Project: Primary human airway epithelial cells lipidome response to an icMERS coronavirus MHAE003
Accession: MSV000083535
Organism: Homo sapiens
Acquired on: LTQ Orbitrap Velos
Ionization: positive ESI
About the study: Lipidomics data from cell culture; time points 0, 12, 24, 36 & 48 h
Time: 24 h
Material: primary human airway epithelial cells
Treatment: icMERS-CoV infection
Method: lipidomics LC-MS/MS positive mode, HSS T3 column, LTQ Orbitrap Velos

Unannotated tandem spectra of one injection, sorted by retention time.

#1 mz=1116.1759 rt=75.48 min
513.896=43
522.831=92
536.863=49
638.167=46
763.770=58
822.190=43
859.279=62
860.162=279
864.076=198
865.020=52
914.281=71
970.045=44
986.844=57
1018.581=52
1028.690=78
1056.957=49
1058.120=88
1060.235=462
1080.534=53
1088.731=61
1098.502=1000
1099.437=52

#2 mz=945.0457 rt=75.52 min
93.080=319
95.086=306
97.101=875
101.058=340
111.117=518
231.984=345
261.098=262
300.325=549
301.730=261
323.107=279
356.382=522
415.749=299
431.799=396
563.208=310
714.279=342
792.542=284
927.017=1000
928.024=344

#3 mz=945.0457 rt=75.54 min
211.230=42
886.336=75
899.176=42
900.292=45
910.189=48
926.664=251
927.533=577
928.278=1000

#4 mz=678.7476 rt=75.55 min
354.668=51
357.357=1000
358.200=75
398.693=71
440.681=75
482.759=49
524.845=74
618.777=40
620.721=74
649.069=71
661.019=926
661.802=819

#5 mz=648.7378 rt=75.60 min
647.727=279
648.358=5
648.459=7
648.503=6
648.557=7
648.737=1000
648.957=7
649.002=5
649.056=6

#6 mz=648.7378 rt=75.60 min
648.106=259
649.005=1000

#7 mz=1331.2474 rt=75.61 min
409.698=44
461.699=49
463.728=61
545.754=65
571.550=54
599.856=111
664.967=595
666.023=1000
666.997=529
668.125=93
681.927=73
687.780=46
694.055=54
694.908=64
700.090=42
721.904=42
822.304=54
870.107=43
954.181=53
960.077=53
996.466=42
1090.508=49
1104.626=82
1232.712=60
1271.834=60
1272.954=52
1273.858=61
1287.647=68
1312.753=57
1313.802=215
1314.680=815

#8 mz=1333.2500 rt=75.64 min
369.824=44
541.153=48
666.060=85
667.133=74
668.037=100
694.918=167
698.885=44
703.045=50
723.037=129
748.941=53
887.208=43
893.222=61
1081.778=42
1106.596=62
1220.575=72
1234.471=70
1260.325=48
1273.729=60
1274.890=129
1275.675=165
1285.918=41
1297.866=82
1314.749=377
1315.773=552
1316.648=1000

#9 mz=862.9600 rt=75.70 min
282.316=31
283.319=22
296.331=77
297.335=53
300.326=311
301.330=213
302.333=27
328.358=23
329.361=17
338.379=18
339.382=15
352.394=37
353.397=31
356.389=161
357.392=137
358.395=23
843.945=61
844.949=48
862.960=1000

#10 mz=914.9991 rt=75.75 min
646.916=41
679.053=60
769.144=43
796.728=45
815.050=42
854.222=47
855.254=112
856.940=152
858.066=100
878.935=83
880.300=114
884.577=44
885.363=83
897.212=1000
898.165=795

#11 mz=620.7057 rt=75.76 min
602.791=1000

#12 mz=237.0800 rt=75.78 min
116.968=372
134.979=42
195.036=1000
237.083=117

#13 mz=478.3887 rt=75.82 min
184.159=52
323.373=41
391.460=60
404.458=63
418.678=91
420.423=61
421.717=54
433.416=97
460.404=1000
461.422=396

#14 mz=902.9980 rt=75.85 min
590.945=107
603.760=217
666.074=107
667.031=219
884.600=116
885.259=487
886.242=1000

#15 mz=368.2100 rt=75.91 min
132.151=1000
308.343=66
310.356=48
351.426=93

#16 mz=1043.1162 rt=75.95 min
966.205=45
969.398=80
983.054=89
984.047=83
985.271=69
990.409=98
999.589=42
1007.154=98
1008.376=943
1025.284=1000
1026.402=922
1027.143=81

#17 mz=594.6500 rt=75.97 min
576.778=1000
577.703=295

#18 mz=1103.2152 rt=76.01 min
477.760=62
529.551=54
545.776=54
564.807=48
570.570=55
577.724=57
624.921=125
636.841=87
678.971=60
699.601=57
739.117=94
754.943=151
765.280=92
809.213=53
817.621=52
819.698=63
821.851=68
860.174=85
940.569=82
949.466=49
993.446=63
1005.330=76
1018.332=70
1034.396=55
1043.893=183
1045.354=163
1047.294=228
1048.423=120
1059.720=93
1064.449=63
1068.565=56
1073.814=111
1075.212=172
1085.409=1000
1086.304=110
1087.405=65

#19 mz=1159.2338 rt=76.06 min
551.900=62
606.955=63
633.431=44
634.723=50
677.134=41
739.235=71
782.272=41
804.608=69
837.258=63
927.291=56
955.863=49
959.199=51
997.149=54
1023.450=43
1057.300=54
1059.526=47
1074.510=56
1087.794=53
1089.878=65
1099.550=72
1100.271=139
1101.600=88
1103.325=98
1112.411=60
1115.578=88
1124.057=48
1141.376=1000
1142.421=70

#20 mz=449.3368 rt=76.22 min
289.180=48
291.288=53
292.153=47
295.361=40
309.261=43
375.091=71
376.014=45
389.451=137
391.208=165
392.351=41
393.466=94
431.468=1000
432.488=203

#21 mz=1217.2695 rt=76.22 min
296.328=46
552.607=388
553.610=211
580.640=86
581.644=81
608.669=893
609.673=1000
636.699=113
637.702=76
664.730=322
665.736=390
1217.274=493

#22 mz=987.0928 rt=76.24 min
97.101=904
102.992=447
102.996=394
108.068=365
111.117=708
140.145=606
184.073=1000
273.311=501
300.325=558
372.803=515
409.098=516
443.975=463
488.522=536
556.371=494
704.499=444
754.828=468
776.673=505
969.062=961

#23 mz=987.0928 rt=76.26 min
927.287=51
928.343=42
968.493=158
969.464=689
970.368=1000

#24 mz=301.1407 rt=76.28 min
98.110=267
100.886=318
113.115=359
125.096=230
144.164=811
179.839=265
185.178=245
195.215=258
201.225=699
216.258=701
229.234=608
237.261=369
242.281=1000
257.261=856
273.341=437

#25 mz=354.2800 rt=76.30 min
103.137=1000
175.151=747
337.416=416

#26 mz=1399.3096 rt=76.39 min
405.762=77
410.713=88
518.893=119
539.942=82
546.821=75
555.716=87
576.879=125
577.864=78
688.669=178
737.309=101
765.088=97
776.195=79
785.335=79
791.256=127
795.104=85
823.732=95
833.976=130
848.258=79
893.169=73
986.340=103
1016.348=78
1029.328=132
1046.434=114
1159.566=73
1186.156=126
1191.501=116
1226.874=170
1270.524=73
1301.870=127
1327.761=84
1339.933=94
1343.096=78
1370.166=88
1382.858=407
1383.725=1000
1385.350=114

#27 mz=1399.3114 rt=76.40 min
407.345=46
545.665=84
687.759=49
755.931=66
762.016=50
786.986=48
791.242=44
805.712=50
810.606=74
817.933=50
847.110=81
850.785=59
886.186=42
1146.281=63
1244.653=46
1298.723=43
1381.088=125
1382.680=1000

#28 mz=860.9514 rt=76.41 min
184.073=12
282.316=20
296.331=49
300.326=206
328.357=12
338.378=14
352.394=28
356.389=113
842.942=36
860.952=1000

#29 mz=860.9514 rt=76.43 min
843.145=1000
844.211=308

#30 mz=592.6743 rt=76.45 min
574.751=1000
575.639=578

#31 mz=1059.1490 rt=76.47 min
1024.463=49
1041.379=169
1042.447=1000

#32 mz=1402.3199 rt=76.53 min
683.809=68
740.987=66
818.810=58
826.427=60
851.980=85
903.224=109
923.305=58
966.920=69
1011.199=72
1016.104=55
1122.222=71
1149.790=62
1151.967=53
1179.439=66
1208.581=72
1244.777=76
1285.828=61
1286.857=59
1290.563=78
1303.500=66
1313.665=54
1317.869=53
1328.881=80
1342.370=210
1343.306=144
1343.921=96
1344.690=243
1351.599=69
1354.943=64
1356.562=56
1357.929=57
1368.896=114
1374.853=77
1383.913=200
1384.830=1000
1385.697=432

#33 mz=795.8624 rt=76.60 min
664.945=1000
665.675=44

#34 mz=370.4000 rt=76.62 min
109.110=66
161.138=109
193.192=48
195.204=218
198.214=48
203.224=59
227.269=104
238.828=53
244.288=56
257.306=83
283.182=111
284.916=75
288.339=65
295.359=87
296.359=88
299.305=49
310.349=232
311.722=94
312.389=148
314.364=58
323.025=62
326.353=60
329.113=761
329.970=59
334.396=56
353.402=1000
354.411=90

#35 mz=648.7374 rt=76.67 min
630.794=1000

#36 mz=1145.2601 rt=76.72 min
454.708=83
487.503=74
502.686=74
568.869=86
607.702=77
641.937=98
659.049=73
693.009=63
724.139=66
727.923=63
764.864=82
782.829=117
801.907=119
809.924=70
810.950=122
888.193=68
891.873=169
893.724=118
931.460=112
984.141=93
1004.130=94
1005.024=81
1029.882=106
1045.897=66
1067.456=76
1069.593=123
1085.333=77
1086.036=266
1089.572=64
1090.279=180
1094.382=73
1098.580=69
1109.719=70
1112.796=66
1127.501=1000
1128.536=192

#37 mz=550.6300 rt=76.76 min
549.624=28
550.181=6
550.259=7
550.298=7
550.336=9
550.417=9
550.455=13
550.556=100
550.633=1000
550.766=10
550.807=9
550.844=10
550.883=8
550.963=7
551.000=7
551.041=5
551.078=6

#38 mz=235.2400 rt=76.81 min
119.138=64
122.983=123
138.081=1000
139.003=77
151.168=80
175.200=367
176.214=56
178.187=759
179.228=124
191.235=41
193.112=615
207.157=154
217.248=943
218.239=390
219.194=52

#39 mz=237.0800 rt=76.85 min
116.968=366
195.036=1000
237.083=116

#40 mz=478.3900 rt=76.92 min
184.158=154
294.241=53
349.334=46
354.418=44
357.370=41
359.904=57
360.910=186
374.672=54
375.357=74
377.378=71
378.347=107
391.426=54
394.340=49
415.792=43
418.317=211
419.311=222
420.204=330
421.338=164
432.691=52
433.525=247
434.452=104
436.536=156
441.275=51
459.727=438
460.556=1000
461.492=926
462.465=43
469.810=53
